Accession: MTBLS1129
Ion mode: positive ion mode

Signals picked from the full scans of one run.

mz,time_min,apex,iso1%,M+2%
184.073,7.05,2.5e4,-,-
530.374,7.05,2.0e4,-,-
528.918,7.05,1.9e4,-,-
527.592,7.05,1.1e4,-,-
291.650,7.05,1.0e4,-,-
491.796,7.05,7.6e3,55,-
272.659,7.05,6.0e3,-,-
159.947,7.05,3.9e3,-,-
274.673,7.05,3.9e3,-,-
294.188,7.06,2.2e4,42,-
291.646,7.06,9.2e3,45,-
375.215,7.06,8.6e3,65,-
814.007,7.06,5.7e3,100,-
847.511,7.06,5.6e3,89,-
388.202,7.06,5.2e3,45,-
314.027,7.06,4.6e3,-,-
510.766,7.06,4.1e3,-,-
535.358,7.06,2.9e4,105,-
554.333,7.06,2.0e4,61,-
592.346,7.06,1.5e4,35,-
311.164,7.06,1.4e4,37,-
626.303,7.06,1.2e4,24,-
797.027,7.06,1.1e4,103,-
303.192,7.06,1.0e4,44,-
283.661,7.06,1.0e4,-,-
839.522,7.06,9.6e3,86,-
312.159,7.06,7.5e3,32,-
814.015,7.06,6.1e3,93,-
240.099,7.06,4.8e3,-,-
299.653,7.06,4.1e3,-,-
808.028,7.07,1.9e4,100,-
806.552,7.07,8.1e3,-,-
630.302,7.07,6.5e3,-,-
585.835,7.07,6.4e3,46,-
370.366,7.07,5.2e3,27,-
593.809,7.07,5.0e3,-,-
831.031,7.07,4.9e3,112,-
632.942,7.07,3.6e3,67,-
299.657,7.07,3.6e3,-,-
331.623,7.07,3.5e3,-,-
